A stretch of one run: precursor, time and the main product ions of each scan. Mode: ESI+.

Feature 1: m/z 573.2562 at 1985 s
109.0604 <15> 111.0339 <21> 133.0644 <16> 140.0371 <34> 141.0199 <49> 198.0913 <61> 225.1617 <30> 228.1074 <26> 239.1166 <17> 253.0984 <29> 325.1427 <31> 343.1393 <289> 344.1433 <32> 345.1366 <31> 345.1798 <23> 366.9771 <124> 378.0487 <22> 412.2014 <55> 413.1742 <35> 470.2188 <27> 475.2107 <15> 485.2016 <59> 486.2037 <23> 501.2390 <190> 502.2479 <50> 503.2410 <30> 534.8517 <15> 573.2539 <999>

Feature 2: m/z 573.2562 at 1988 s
140.0657 <19> 185.0993 <48> 187.0300 <14> 224.1660 <13> 253.0968 <25> 271.1130 <36> 271.7196 <14> 272.1221 <18> 275.1315 <27> 343.1364 <286> 344.1442 <64> 413.1667 <13> 485.2062 <14> 501.2439 <144> 502.2368 <35> 543.2282 <12> 573.2542 <999>

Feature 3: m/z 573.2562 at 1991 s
119.0466 <13> 123.0434 <44> 140.0798 <10> 215.0816 <26> 227.0954 <22> 269.0891 <13> 341.1230 <28> 343.1356 <248> 344.1388 <163> 344.6983 <18> 344.7834 <17> 363.1019 <22> 455.2669 <11> 486.2171 <13> 501.2389 <102> 502.2308 <29> 503.2421 <14> 503.2882 <11> 519.0837 <28> 555.2889 <24> 573.2558 <999>

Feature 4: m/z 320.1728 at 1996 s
100.0053 <70> 100.0479 <999> 100.1235 <52> 122.0167 <142> 123.0766 <158> 128.0580 <103> 128.0869 <43> 141.0696 <161>

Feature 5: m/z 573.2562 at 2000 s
271.0248 <18> 271.1232 <38> 289.1153 <21> 325.1341 <14> 343.1385 <314> 343.7459 <18> 344.1427 <28> 471.1801 <17> 501.2352 <165> 502.2344 <79> 573.2551 <999>

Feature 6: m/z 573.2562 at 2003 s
132.0614 <14> 154.0955 <29> 165.0560 <18> 198.2319 <11> 253.1154 <20> 259.0707 <18> 271.1177 <43> 325.1415 <10> 343.1384 <243> 344.1475 <97> 344.7191 <11> 346.1422 <11> 413.2647 <12> 435.2747 <10> 457.2132 <32> 501.2368 <83> 501.9688 <17> 502.2294 <67> 503.2352 <12> 555.0236 <14> 557.2469 <20> 566.7033 <12> 573.2551 <999>

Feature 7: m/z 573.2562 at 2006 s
109.0367 <22> 109.0610 <30> 115.0756 <15> 167.0320 <19> 199.1045 <22> 235.1345 <15> 253.1014 <14> 256.1509 <31> 267.0657 <30> 271.1149 <18> 271.8266 <17> 289.1227 <29> 325.1314 <28> 339.8033 <21> 343.1379 <330> 344.1407 <59> 345.1457 <37> 430.1973 <17> 485.1877 <30> 501.2320 <125> 501.3074 <15> 501.4641 <13> 502.2382 <27> 573.2518 <999>

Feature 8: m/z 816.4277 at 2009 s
100.0513 <197> 110.0704 <347> 111.0785 <287> 113.0726 <166> 119.0705 <162> 129.1024 <999> 136.0764 <330> 157.1322 <116> 168.1102 <121> 171.1148 <142> 173.1176 <156> 182.0524 <106> 186.1210 <232> 197.1069 <125> 199.0739 <121> 210.1415 <160> 227.0614 <175> 231.1159 <110> 235.1377 <109> 273.1396 <116> 284.1429 <109> 400.2293 <198> 403.1555 <140> 465.2696 <136> 545.3158 <140> 571.7546 <127> 627.3557 <147> 756.3317 <140>

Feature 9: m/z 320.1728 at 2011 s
100.0482 <999> 101.0708 <222> 102.0232 <228> 102.0590 <116> 105.0680 <125> 107.0524 <134> 109.9229 <79> 113.9624 <69> 114.9872 <74> 119.0519 <241> 123.0783 <543> 171.1194 <189> 176.8680 <73> 183.9221 <138> 186.1209 <165> 193.1013 <345> 193.9179 <85> 202.9326 <74> 247.8236 <74> 278.1969 <74> 279.1525 <74> 313.9350 <70>

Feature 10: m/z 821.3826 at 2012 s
101.0700 <28> 102.0529 <14> 110.0733 <39> 120.0814 <59> 129.1030 <80> 136.0758 <41> 159.0935 <28> 167.1146 <13> 171.1167 <22> 173.1247 <15> 185.0591 <11> 207.1126 <14> 211.1390 <11> 212.1142 <14> 226.1342 <14> 240.1341 <14> 240.8713 <34> 263.0938 <14> 271.1307 <15> 328.2012 <12> 343.1396 <17> 591.2554 <16> 592.2800 <13> 657.5603 <12> 658.5134 <13> 749.3686 <33> 750.3690 <13> 821.3818 <999>

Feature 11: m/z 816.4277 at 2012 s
100.0476 <999> 100.1097 <138> 101.0724 <172> 105.0634 <135> 110.0725 <634> 111.0737 <157> 120.0816 <901> 121.0832 <161> 129.1049 <748> 130.0666 <189> 136.0756 <562> 137.0756 <167> 143.0692 <445> 155.0841 <209> 159.0862 <152> 169.1242 <125> 183.1095 <192> 183.1469 <238> 214.1558 <158> 220.1125 <170> 246.1286 <238> 266.1472 <154> 280.1340 <150> 289.1555 <173> 332.1134 <125> 438.2253 <132> 520.2094 <134> 615.3229 <167>

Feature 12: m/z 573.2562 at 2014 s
271.0931 <140> 343.1065 <999> 344.1056 <192> 345.1112 <70> 485.1512 <57> 501.1822 <375> 502.1885 <129> 503.1912 <43>

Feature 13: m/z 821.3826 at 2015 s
101.0618 <387> 101.0937 <213> 110.0613 <662> 120.0686 <215> 129.0912 <999> 130.0869 <194> 136.0617 <579> 157.1225 <369> 169.0790 <195> 199.0879 <258> 225.0996 <192> 226.1309 <231> 228.0836 <262> 243.0872 <182> 266.1331 <205> 269.1205 <203> 277.1072 <179> 343.1086 <747> 416.1737 <185> 471.1633 <202> 501.1844 <390> 525.1884 <190> 542.2119 <184> 566.5948 <193> 591.2094 <838> 592.2130 <217> 610.2305 <193> 749.2897 <496>

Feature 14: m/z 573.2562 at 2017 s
253.0885 <46> 271.1016 <153> 343.1177 <999> 344.1227 <168> 501.2058 <365> 502.2071 <100>

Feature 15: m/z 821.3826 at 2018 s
120.0735 <509> 121.0590 <159> 129.0951 <860> 136.0667 <332> 172.1003 <190> 199.0848 <192> 200.1285 <185> 266.1025 <169> 310.0870 <183> 343.1168 <732> 359.1857 <179> 465.2613 <177> 468.2129 <185> 501.1956 <286> 591.2388 <999> 593.2227 <174> 749.3089 <330> 750.3122 <244>

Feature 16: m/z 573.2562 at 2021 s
253.1067 <31> 271.1176 <63> 343.1385 <336> 344.1417 <57> 485.2009 <19> 501.2336 <131> 502.2366 <38> 573.2535 <999>

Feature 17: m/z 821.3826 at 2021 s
110.0749 <10> 112.0845 <6> 113.0696 <6> 129.1035 <15> 199.1784 <6> 298.1641 <5> 343.1343 <21> 344.1388 <8> 501.2321 <14> 573.2648 <8> 591.2660 <27> 592.2800 <9> 596.2323 <5> 722.6160 <7> 749.3534 <12> 750.3779 <9> 821.3811 <999>

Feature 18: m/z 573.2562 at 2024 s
253.1058 <17> 271.1201 <50> 325.1310 <18> 343.1386 <341> 344.1407 <63> 485.2052 <19> 501.2327 <148> 502.2371 <49> 526.7806 <15> 573.2553 <999>

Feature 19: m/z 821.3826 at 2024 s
110.0705 <6> 142.0753 <8> 239.0803 <8> 267.1809 <5> 330.1479 <5> 343.1383 <31> 470.7989 <6> 501.2297 <11> 574.2704 <6> 591.2708 <29> 592.2546 <9> 613.2371 <6> 734.3236 <5> 749.3517 <15> 750.3669 <7> 821.3794 <999>

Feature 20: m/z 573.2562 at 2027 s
253.1070 <13> 271.1154 <39> 325.1278 <16> 343.1387 <325> 344.1416 <50> 485.1960 <15> 501.2337 <131> 502.2350 <46> 573.2543 <999>

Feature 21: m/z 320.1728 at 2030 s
100.0577 <999> 100.1179 <197> 100.9437 <113> 103.0607 <56> 105.0788 <200> 106.0867 <81> 108.0991 <118> 109.0737 <163> 116.0706 <163> 117.0833 <249> 120.0938 <112> 122.0723 <106> 128.0685 <56> 129.0790 <111> 130.0829 <156> 131.0963 <70> 133.1030 <103> 145.1095 <83> 147.0578 <61> 152.1505 <61> 161.1204 <115> 165.1209 <167> 174.1143 <90> 180.1157 <198> 189.1463 <115> 204.1950 <55> 246.1683 <73> 274.2912 <61>

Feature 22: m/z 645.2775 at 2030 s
271.1452 <51> 285.1498 <42> 325.1595 <364> 326.1664 <41> 343.1722 <408> 344.1716 <115> 415.1985 <133> 416.1978 <48> 501.2848 <82> 573.3116 <999> 574.3185 <333> 575.3184 <57>

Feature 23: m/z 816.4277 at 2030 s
100.0580 <999> 101.0563 <73> 103.0486 <123> 117.0730 <69> 120.0934 <84> 125.1009 <41> 133.0906 <139> 143.0822 <205> 159.0907 <45> 177.1264 <82> 184.0919 <90> 187.1179 <64> 235.1111 <50> 250.1660 <69> 289.2136 <59> 327.2364 <45> 344.7317 <69> 345.1703 <52> 368.2357 <58> 381.2781 <62> 387.1547 <44> 399.1769 <57> 419.2921 <40> 435.2497 <52> 468.7392 <48> 653.6124 <45>

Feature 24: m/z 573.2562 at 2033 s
253.1071 <20> 271.1174 <35> 325.1255 <16> 343.1385 <337> 344.1412 <62> 485.1971 <19> 501.2335 <95> 502.2351 <38> 573.2545 <999>

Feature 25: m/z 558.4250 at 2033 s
102.0948 <136> 113.0581 <151> 115.0746 <363> 117.0907 <999> 118.0928 <266> 141.0124 <80> 145.0666 <100> 148.1232 <100> 159.0778 <128> 171.0551 <120> 171.1143 <84> 173.0754 <109> 175.1062 <80> 184.0788 <95> 186.2210 <122> 190.1190 <78> 206.1468 <157> 209.0965 <140> 249.1618 <100> 265.1656 <134> 269.1389 <148> 281.1867 <98> 291.1528 <96> 293.0776 <91> 325.1295 <95> 344.1956 <78> 449.6968 <141> 481.2704 <80>

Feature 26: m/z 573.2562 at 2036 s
253.1023 <12> 271.1169 <48> 325.1243 <17> 343.1386 <297> 344.1404 <49> 345.1465 <19> 485.1984 <19> 501.2333 <120> 502.2377 <43> 503.2391 <18> 573.2546 <999>

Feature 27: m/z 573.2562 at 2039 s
271.1163 <51> 325.1300 <13> 343.1382 <317> 344.1412 <49> 413.1792 <16> 485.1983 <23> 501.2331 <137> 502.2346 <36> 573.2552 <999>

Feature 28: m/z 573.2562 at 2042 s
253.1059 <17> 271.1194 <42> 272.1200 <17> 325.1271 <26> 343.1388 <317> 344.1409 <62> 485.2033 <16> 501.2329 <122> 502.2406 <41> 573.2554 <999>

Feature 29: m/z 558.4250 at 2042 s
100.0749 <262> 105.0704 <158> 113.0624 <198> 115.0758 <226> 117.0907 <999> 118.0934 <162> 121.0992 <396> 133.0776 <217> 140.0331 <203> 144.0819 <188> 175.1430 <286> 184.1029 <125> 196.1255 <124> 197.0911 <255> 201.0763 <128> 201.1639 <136> 213.1669 <153> 217.0879 <397> 227.1259 <145> 275.1781 <147> 277.7603 <126> 281.1484 <196> 293.1941 <162> 338.1610 <228> 356.1701 <155> 365.2350 <125> 427.2789 <140> 489.1803 <139>

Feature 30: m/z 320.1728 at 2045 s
100.0500 <869> 105.0689 <999> 107.0762 <184> 109.1071 <223> 111.0799 <641> 117.0701 <905> 119.0858 <838> 121.0166 <193> 121.1042 <152> 123.1171 <361> 125.0584 <691> 129.0750 <218> 129.0917 <163> 133.1028 <157> 143.0850 <829> 146.1082 <308> 157.0501 <176> 157.1071 <165> 159.0798 <172> 170.0999 <344> 183.0695 <289> 190.1364 <492> 191.0827 <285> 192.0942 <392> 207.1257 <270> 221.0840 <169> 233.0924 <302> 236.1597 <211>

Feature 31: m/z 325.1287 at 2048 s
101.0017 <298> 105.0737 <999> 106.0698 <541> 107.0865 <569> 111.0754 <363> 117.0729 <993> 119.0870 <640> 125.0904 <387> 127.0113 <378> 128.0586 <317> 134.0545 <558> 145.0669 <627> 145.0968 <403> 147.0794 <390> 149.0967 <383> 151.1440 <345> 153.0677 <555> 160.1338 <349> 167.0891 <435> 173.9691 <604> 184.0839 <356> 184.1208 <318> 192.0947 <372> 195.0674 <462> 205.1018 <330> 210.0631 <516> 233.0967 <372> 266.1629 <620>

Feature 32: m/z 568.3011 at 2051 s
100.0474 <999> 101.0513 <214> 109.1060 <48> 123.0397 <79> 173.1267 <47> 203.1045 <42> 325.1247 <185> 326.1311 <46>

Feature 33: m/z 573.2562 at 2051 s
107.0830 <15> 109.1026 <15> 113.0591 <14> 123.0400 <17> 159.0718 <14> 235.1447 <16> 253.1057 <21> 271.1165 <66> 325.1336 <34> 343.1380 <336> 344.1404 <75> 501.2365 <150> 502.2396 <35> 503.2335 <13> 503.3276 <20> 573.2531 <999>

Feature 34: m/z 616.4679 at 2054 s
102.0704 <87> 115.0770 <173> 117.0911 <999> 118.0959 <45> 119.0943 <42> 125.0603 <63> 133.0964 <55> 167.0750 <41> 175.1358 <41> 183.0832 <52> 263.1300 <49> 271.1202 <50> 273.1552 <40> 293.1547 <45> 319.2284 <41>

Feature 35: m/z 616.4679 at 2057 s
115.0767 <345> 117.0923 <999> 118.0937 <138> 121.0890 <55> 123.0394 <64> 125.0236 <89> 125.0549 <66> 131.0686 <47> 133.0904 <90> 156.1104 <114> 159.0759 <48> 168.0826 <62> 175.1310 <77> 181.0735 <51> 187.0903 <61> 203.0799 <45> 205.0884 <44> 249.1539 <68> 257.1302 <54> 260.1263 <97> 307.1439 <49> 309.1697 <85> 323.2059 <57> 325.1317 <76> 327.2505 <45> 351.1896 <99> 429.3496 <47> 469.2278 <84>

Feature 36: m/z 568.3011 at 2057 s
100.0487 <999> 101.0533 <209> 105.0682 <48> 123.0795 <55> 128.0630 <59> 157.0968 <40> 182.0863 <51> 211.1484 <47> 325.1242 <110>

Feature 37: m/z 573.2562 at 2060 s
113.0585 <13> 115.0754 <15> 133.0903 <26> 253.1071 <21> 263.1035 <28> 271.1137 <50> 325.1357 <22> 343.1393 <284> 344.1426 <64> 413.1800 <15> 457.2025 <13> 485.1938 <12> 501.2330 <140> 502.2448 <51> 503.2337 <16> 573.2556 <999>

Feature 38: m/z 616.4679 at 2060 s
102.0613 <82> 105.0640 <55> 106.0705 <50> 107.0850 <65> 113.0614 <47> 115.0776 <155> 116.0778 <78> 117.0907 <999> 118.0955 <79> 125.1313 <71> 131.0545 <49> 135.0837 <74> 165.1302 <49> 175.1307 <51> 187.1414 <44> 197.1231 <54> 199.1058 <48> 223.0897 <76> 225.0770 <41> 227.1225 <51> 269.1861 <45> 271.1091 <53> 294.1583 <67> 299.0996 <43> 305.1075 <66> 325.1260 <153> 343.1314 <59> 405.1956 <51>

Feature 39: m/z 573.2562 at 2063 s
167.1044 <16> 199.1128 <16> 207.1170 <19> 253.1150 <26> 271.1172 <32> 325.1259 <42> 343.1372 <368> 344.1442 <72> 345.1241 <17> 485.2061 <16> 501.2318 <172> 502.2361 <21> 503.2421 <31> 573.2570 <999>

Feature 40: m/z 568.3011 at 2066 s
100.0492 <999> 101.0531 <196> 105.0702 <235> 109.1038 <55> 113.0595 <71> 115.0732 <66> 121.0643 <121> 133.0812 <75> 135.1156 <64> 145.0989 <56> 149.0961 <46> 187.1115 <48> 213.0975 <48> 227.1790 <50> 235.1402 <105> 249.1372 <48> 253.2039 <44> 269.1359 <40> 319.1844 <41> 325.1270 <101>

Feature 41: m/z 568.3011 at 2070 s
100.0486 <999> 101.0544 <88> 105.0704 <132> 111.0797 <44> 115.0731 <52> 117.0701 <43> 121.0672 <183> 123.1170 <41> 133.0925 <85> 153.0463 <58> 201.0576 <41> 240.1122 <46> 289.1906 <59> 296.3041 <42> 325.1253 <148> 329.1946 <41> 510.2484 <42>

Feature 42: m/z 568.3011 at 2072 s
100.0485 <999> 101.0534 <68> 105.0678 <155> 115.0706 <75> 117.0653 <61> 121.0663 <77> 122.1007 <49> 126.0905 <78> 133.0811 <60> 207.1219 <92> 213.1527 <54> 218.1111 <41> 289.1245 <41> 325.1237 <98> 403.2964 <50> 511.2312 <42>

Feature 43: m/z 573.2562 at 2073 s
109.1051 <15> 133.0930 <17> 154.9689 <12> 155.0699 <15> 177.1295 <22> 193.1031 <16> 199.1303 <12> 253.1023 <40> 263.1048 <12> 271.1195 <69> 274.1762 <13> 291.1050 <17> 292.0987 <14> 325.1309 <27> 343.1400 <258> 344.1404 <57> 457.2073 <13> 485.1828 <13> 501.2324 <121> 502.2373 <36> 503.2396 <13> 503.3215 <51> 559.3527 <15> 573.2566 <999>

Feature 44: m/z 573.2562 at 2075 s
123.0390 <15> 171.1094 <14> 179.1132 <17> 234.1011 <13> 264.1176 <13> 265.1026 <13> 265.1502 <13> 271.1136 <21> 281.1239 <20> 325.1281 <26> 343.1388 <309> 344.1406 <67> 485.1916 <30> 501.2341 <114> 502.2464 <62> 503.3207 <27> 573.2557 <999>

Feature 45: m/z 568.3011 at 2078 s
100.0481 <999> 101.0530 <155> 105.0711 <80> 125.0552 <53> 133.1000 <63> 137.0579 <46> 141.0546 <46> 161.0948 <41> 184.0688 <59> 253.0959 <56> 271.1188 <42> 325.1352 <62> 377.2127 <43>

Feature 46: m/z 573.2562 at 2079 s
109.0983 <18> 141.0937 <12> 169.1025 <13> 171.1085 <12> 249.1221 <14> 253.1044 <44> 271.1161 <49> 325.1310 <23> 343.1384 <278> 344.1403 <53> 345.1319 <13> 445.1800 <12> 485.1953 <21> 501.2343 <121> 502.2412 <39> 503.3041 <15> 573.2549 <999>

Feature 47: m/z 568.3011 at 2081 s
100.0491 <999> 101.0540 <177> 109.1015 <53> 121.0641 <65> 123.1147 <79> 125.0940 <48> 133.0900 <78> 138.0640 <46> 143.0693 <52> 154.0751 <52> 157.0667 <54> 175.1424 <63> 181.0820 <54> 211.1476 <42> 212.1076 <55> 228.0590 <76> 230.8619 <71> 243.1613 <48> 271.1134 <49> 325.1261 <211> 425.1710 <44>

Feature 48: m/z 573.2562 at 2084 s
105.0693 <15> 109.0632 <14> 109.0997 <14> 113.0576 <12> 121.0960 <22> 179.1091 <17> 205.1097 <13> 253.1122 <32> 271.1172 <37> 325.1270 <19> 343.1381 <288> 344.1478 <68> 345.1493 <32> 463.2477 <12> 486.2007 <14> 501.2321 <121> 502.2315 <34> 503.2403 <15> 503.3085 <14> 573.2547 <999>

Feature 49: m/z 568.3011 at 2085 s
100.0493 <999> 101.0582 <166> 105.0648 <41> 113.0600 <80> 125.0560 <43> 143.0696 <96> 163.1477 <50> 175.1502 <47> 401.2296 <45>

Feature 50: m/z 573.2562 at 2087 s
109.1010 <20> 111.1169 <12> 121.1004 <14> 125.0990 <14> 131.0700 <13> 173.0918 <16> 175.1599 <15> 187.1181 <12> 213.0913 <13> 215.1331 <23> 216.1298 <15> 238.1354 <12> 253.1095 <22> 255.1038 <11> 271.1176 <66> 273.1145 <11> 325.1309 <21> 343.1381 <271> 344.1405 <50> 429.2106 <17> 485.1955 <22> 486.1992 <13> 501.2317 <146> 502.2375 <49> 573.2545 <999>

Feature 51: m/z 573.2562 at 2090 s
109.1033 <16> 110.0373 <14> 113.0576 <17> 121.0987 <15> 137.1318 <19> 151.1071 <11> 211.1460 <24> 215.1359 <18> 216.1300 <11> 225.1198 <13> 225.1586 <13> 227.1426 <11> 253.1144 <22> 271.1164 <61> 283.2703 <13> 284.2685 <22> 289.1290 <21> 325.1277 <35> 326.1196 <12> 343.1405 <210> 344.1429 <54> 429.2066 <17> 485.2071 <12> 487.1969 <14> 501.2362 <131> 502.2380 <31> 503.2403 <13> 573.2562 <999>

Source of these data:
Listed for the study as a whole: mouse, rat, dog, Homo sapiens
Acquired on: 6530 QTOF
Sample: material: liver microsomes; time: 4 hours
Title: sildenafil 5 species in vitro 4 hours data.
Repository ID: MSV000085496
